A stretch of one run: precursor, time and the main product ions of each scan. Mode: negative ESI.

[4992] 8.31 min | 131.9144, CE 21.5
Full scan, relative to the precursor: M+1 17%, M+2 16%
99.924: 8; 100.932: 6; 115.919: 100

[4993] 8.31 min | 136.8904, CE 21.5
93.033: 22; 108.021: 2; 136.891: 100

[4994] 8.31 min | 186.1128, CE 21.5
69.982: 2; 97.064: 3; 125.096: 69; 142.897: 10; 144.885: 3; 158.892: 17; 186.113: 100

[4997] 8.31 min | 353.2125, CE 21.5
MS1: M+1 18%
63.072: 2; 169.888: 3; 305.683: 2; 353.213: 100

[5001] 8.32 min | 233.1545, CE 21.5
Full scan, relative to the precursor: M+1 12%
70.897: 4; 83.049: 1; 159.065: 2; 159.108: 1; 163.033: 1; 165.976: 1; 188.942: 1; 217.938: 1; 233.154: 100

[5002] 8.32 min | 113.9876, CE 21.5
68.994: 100; 69.998: 88; 97.930: 32; 113.988: 19

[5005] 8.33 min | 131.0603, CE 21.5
60.893: 2; 85.064: 8; 87.044: 16; 98.937: 3; 99.924: 18; 113.925: 51; 131.060: 100

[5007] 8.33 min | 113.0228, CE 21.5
68.994: 100

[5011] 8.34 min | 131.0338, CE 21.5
51.894: 3; 85.064: 11; 87.044: 22; 98.938: 6; 99.924: 33; 113.925: 100; 131.034: 8

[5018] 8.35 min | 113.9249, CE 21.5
59.049: 2; 68.994: 37; 69.998: 28; 71.069: 1; 71.073: 3; 97.930: 12; 113.925: 100

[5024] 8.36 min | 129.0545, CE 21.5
84.984: 25; 85.028: 65; 99.924: 100; 101.023: 36; 129.054: 34

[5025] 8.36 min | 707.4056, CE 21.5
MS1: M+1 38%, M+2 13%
68.994: 4; 91.877: 1; 112.984: 35; 115.919: 4; 158.974: 7; 163.032: 2; 507.224: 3; 618.200: 2; 707.404: 100

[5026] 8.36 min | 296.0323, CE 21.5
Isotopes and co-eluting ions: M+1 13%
69.970: 2; 132.942: 3; 219.848: 2; 296.032: 100

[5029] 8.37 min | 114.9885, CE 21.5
68.994: 13; 97.930: 10; 99.924: 100

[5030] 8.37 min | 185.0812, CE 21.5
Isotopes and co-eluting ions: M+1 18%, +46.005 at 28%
64.925: 6; 113.096: 7; 123.081: 7; 125.095: 28; 140.867: 9; 140.899: 58; 141.091: 83; 156.894: 100; 185.081: 70

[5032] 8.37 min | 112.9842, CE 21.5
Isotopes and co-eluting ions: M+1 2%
68.994: 100; 112.984: 10

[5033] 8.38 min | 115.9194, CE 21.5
99.924: 11; 115.919: 100

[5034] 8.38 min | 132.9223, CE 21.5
100.932: 9; 115.919: 100; 116.920: 5; 132.922: 19

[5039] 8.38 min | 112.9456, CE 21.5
68.994: 100

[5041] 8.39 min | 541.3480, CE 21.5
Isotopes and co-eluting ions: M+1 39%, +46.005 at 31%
84.995: 2; 118.842: 1; 147.055: 5; 158.975: 2; 163.033: 33; 225.185: 2; 248.232: 1; 305.170: 2; 513.351: 13; 541.347: 100

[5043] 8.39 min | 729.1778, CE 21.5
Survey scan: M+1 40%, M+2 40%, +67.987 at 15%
76.935: 5; 91.021: 28; 112.985: 5; 158.974: 5; 163.033: 14; 165.040: 100; 165.977: 6; 175.884: 5; 223.028: 16; 239.059: 17

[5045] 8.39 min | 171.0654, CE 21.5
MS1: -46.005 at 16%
127.075: 100; 127.111: 9; 162.971: 7; 171.065: 49

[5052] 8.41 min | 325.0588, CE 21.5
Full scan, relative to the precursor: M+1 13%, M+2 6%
68.947: 35; 75.899: 1; 162.025: 30; 163.033: 19; 175.866: 1; 192.889: 1; 281.212: 1; 307.190: 1; 307.221: 1; 325.059: 100

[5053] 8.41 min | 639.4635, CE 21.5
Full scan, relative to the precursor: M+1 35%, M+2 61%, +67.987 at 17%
89.062: 65; 158.974: 81; 290.336: 74; 315.952: 71; 338.308: 77; 499.362: 100

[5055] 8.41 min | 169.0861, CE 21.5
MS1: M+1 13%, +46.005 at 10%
57.033: 4; 70.006: 4; 71.049: 15; 97.064: 7; 115.064: 4; 123.080: 6; 125.059: 7; 125.096: 100; 169.086: 36

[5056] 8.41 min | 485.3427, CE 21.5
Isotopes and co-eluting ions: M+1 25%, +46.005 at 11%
53.928: 6; 70.053: 17; 112.984: 3; 115.919: 3; 137.970: 2; 147.055: 2; 156.184: 2; 158.974: 3; 485.343: 100

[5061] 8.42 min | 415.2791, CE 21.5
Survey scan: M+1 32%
66.065: 3; 163.032: 24; 252.079: 3; 387.284: 14; 415.279: 100

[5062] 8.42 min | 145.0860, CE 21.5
99.924: 7; 100.932: 83; 101.059: 5; 101.932: 11; 115.919: 100; 116.919: 11; 116.927: 4

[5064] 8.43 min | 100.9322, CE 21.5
70.921: 2; 100.932: 100

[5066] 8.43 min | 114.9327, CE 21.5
68.994: 13; 97.930: 10; 99.924: 75; 114.933: 100

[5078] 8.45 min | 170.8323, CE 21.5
59.012: 5; 83.049: 6; 109.064: 10; 126.099: 7; 127.075: 69; 170.832: 100

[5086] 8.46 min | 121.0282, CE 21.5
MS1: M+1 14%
51.067: 2; 94.028: 8; 121.028: 100

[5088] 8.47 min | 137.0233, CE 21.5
51.058: 5; 93.033: 100; 137.023: 80

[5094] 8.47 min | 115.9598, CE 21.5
99.924: 100; 115.961: 6

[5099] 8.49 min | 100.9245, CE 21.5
69.082: 17; 69.086: 6; 83.929: 2; 100.925: 100

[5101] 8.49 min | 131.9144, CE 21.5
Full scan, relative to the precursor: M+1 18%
99.924: 7; 100.932: 6; 115.919: 100

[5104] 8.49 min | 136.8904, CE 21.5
93.033: 27; 136.891: 100

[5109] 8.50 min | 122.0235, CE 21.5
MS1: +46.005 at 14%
54.631: 4; 70.549: 36; 94.028: 33; 122.024: 100

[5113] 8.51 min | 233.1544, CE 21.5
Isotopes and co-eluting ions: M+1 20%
70.071: 1; 70.894: 2; 70.898: 1; 83.049: 2; 129.018: 1; 159.065: 1; 163.032: 1; 188.943: 1; 197.130: 1; 233.154: 100

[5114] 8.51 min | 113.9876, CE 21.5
68.994: 100; 69.998: 91; 97.930: 33; 113.988: 17

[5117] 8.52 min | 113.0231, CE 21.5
68.994: 100

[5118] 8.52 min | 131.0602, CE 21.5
74.040: 2; 85.065: 6; 87.044: 19; 98.938: 3; 99.924: 16; 113.925: 60; 131.060: 100

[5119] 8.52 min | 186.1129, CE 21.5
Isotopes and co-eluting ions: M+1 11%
99.924: 2; 125.096: 63; 142.897: 11; 158.892: 18; 186.113: 100

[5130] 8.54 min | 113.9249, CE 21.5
68.994: 35; 69.998: 32; 71.073: 3; 97.930: 10; 113.925: 100

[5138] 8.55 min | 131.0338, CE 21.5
59.980: 4; 70.892: 4; 85.065: 13; 87.044: 32; 98.938: 8; 99.924: 30; 113.023: 5; 113.925: 100; 115.028: 4; 131.034: 17

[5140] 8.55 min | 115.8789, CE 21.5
99.924: 100; 115.882: 6

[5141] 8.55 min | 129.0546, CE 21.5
84.937: 31; 84.984: 44; 85.028: 80; 99.924: 100; 129.055: 51

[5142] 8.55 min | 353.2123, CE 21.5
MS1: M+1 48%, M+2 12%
71.175: 3; 71.181: 7; 71.185: 5; 71.188: 3; 83.282: 2; 98.650: 2; 129.200: 2; 148.529: 2; 347.281: 2; 353.212: 100

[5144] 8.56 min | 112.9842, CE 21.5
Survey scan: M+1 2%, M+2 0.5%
68.994: 100; 112.984: 10

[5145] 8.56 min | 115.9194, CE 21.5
99.924: 10; 115.919: 100

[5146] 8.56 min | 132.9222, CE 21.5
100.932: 10; 115.919: 100; 116.920: 5; 132.922: 21

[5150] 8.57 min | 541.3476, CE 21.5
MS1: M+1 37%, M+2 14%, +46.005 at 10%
54.051: 1; 71.001: 3; 71.005: 5; 147.055: 4; 163.033: 28; 225.184: 2; 278.690: 2; 513.352: 15; 541.347: 100

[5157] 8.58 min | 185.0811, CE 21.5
70.880: 8; 116.927: 8; 123.080: 7; 125.096: 15; 139.889: 6; 140.867: 7; 140.899: 66; 141.091: 77; 156.894: 100; 185.081: 52

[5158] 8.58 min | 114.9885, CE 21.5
68.994: 11; 97.930: 10; 99.924: 100

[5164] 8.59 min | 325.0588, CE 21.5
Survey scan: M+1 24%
68.945: 35; 112.851: 1; 113.046: 1; 148.117: 1; 162.025: 29; 163.032: 15; 175.866: 2; 307.225: 2; 325.059: 100

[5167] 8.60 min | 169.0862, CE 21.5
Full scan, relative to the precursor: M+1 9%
71.049: 6; 97.058: 4; 97.064: 7; 125.060: 11; 125.096: 100; 153.148: 5; 169.086: 40

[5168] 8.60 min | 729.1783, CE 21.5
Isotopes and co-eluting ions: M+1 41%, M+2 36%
70.970: 11; 91.021: 31; 112.984: 5; 158.975: 4; 163.033: 7; 165.040: 100; 223.028: 14; 239.060: 18; 294.141: 3; 297.047: 8

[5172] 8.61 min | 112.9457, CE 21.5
68.994: 100

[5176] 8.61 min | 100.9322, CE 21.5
70.922: 1; 100.932: 100

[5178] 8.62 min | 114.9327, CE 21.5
68.994: 13; 97.930: 10; 99.924: 73; 114.933: 100

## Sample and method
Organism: Solanum lycopersicum
Instrument: Thermo Q Exactive Plus Orbitrap
Material: roots
Treatment: control (no waterlogging)
Method: C30 reversed phase, negative mode
Extract: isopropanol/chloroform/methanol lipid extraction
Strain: Moneymaker
Sample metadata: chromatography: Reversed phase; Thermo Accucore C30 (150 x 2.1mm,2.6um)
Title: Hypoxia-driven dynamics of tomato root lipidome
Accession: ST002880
